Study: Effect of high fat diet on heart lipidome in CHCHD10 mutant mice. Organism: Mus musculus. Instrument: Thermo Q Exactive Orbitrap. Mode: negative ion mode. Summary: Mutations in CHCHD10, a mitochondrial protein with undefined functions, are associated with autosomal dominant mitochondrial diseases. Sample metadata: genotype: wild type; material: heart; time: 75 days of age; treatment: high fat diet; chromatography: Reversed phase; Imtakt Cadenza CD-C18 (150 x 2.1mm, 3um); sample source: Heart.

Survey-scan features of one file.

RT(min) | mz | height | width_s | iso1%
4.76 | 562.3164 | 3.4e4 | 12 | 29
4.80 | 391.2864 | 1.7e5 | 7 | 27
4.82 | 565.2731 | 3.2e5 | 11 | 29
4.84 | 421.2276 | 1.1e5 | 7 | 17
4.84 | 531.2740 | 5.8e4 | 9 | 33
4.84 | 551.3240 | 3.4e4 | 9 | 34
4.86 | 381.2056 | 1.3e5 | 10 | 19
4.90 | 353.2011 | 7.1e4 | 9 | 22
4.90 | 425.2321 | 4.0e4 | 12 | 22
4.92 | 563.2574 | 4.6e4 | 11 | 34
4.96 | 271.2285 | 3.9e5 | 13 | 19
4.96 | 460.3291 | 3.1e5 | 10 | 25
4.96 | 528.3165 | 5.9e4 | 12 | 30
4.98 | 507.2738 | 3.0e5 | 9 | 28
4.98 | 315.2546 | 4.1e4 | 10 | 21
5.00 | 512.3002 | 4.5e4 | 10 | 31
5.02 | 680.3198 | 1.5e5 | 10 | 40
5.02 | 664.3044 | 8.2e4 | 10 | 35
5.02 | 552.3108 | 5.3e4 | 9 | 32
5.02 | 602.3034 | 4.8e4 | 9 | 37
5.02 | 748.3073 | 4.2e4 | 9 | 32
5.02 | 732.2915 | 3.4e4 | 9 | 26
5.05 | 485.0697 | 1.1e5 | 9 | 22
5.05 | 629.3222 | 9.1e4 | 9 | 36
5.05 | 397.2270 | 5.1e4 | 9 | -
5.05 | 548.0658 | 3.8e4 | 7 | 23
5.07 | 591.2889 | 1.8e5 | 11 | 31
5.09 | 233.1549 | 9.8e4 | 112 | 17
5.09 | 253.2178 | 3.5e4 | 10 | -
5.09 | 241.1814 | 3.5e4 | 13 | -
5.11 | 386.2379 | 1.6e5 | 9 | 21
5.15 | 570.2848 | 3.3e4 | 10 | 40
5.17 | 445.1446 | 3.6e4 | 13 | 29
5.17 | 461.1600 | 3.5e4 | 20 | -
5.19 | 410.1624 | 1.5e5 | 24 | 21
5.19 | 393.1724 | 1.2e5 | 23 | 25
5.19 | 653.3029 | 9.2e4 | 8 | 38
5.21 | 303.2334 | 1.4e5 | 8 | 25
5.21 | 492.3338 | 5.3e4 | 8 | 38
5.23 | 407.2208 | 2.6e5 | 8 | 24
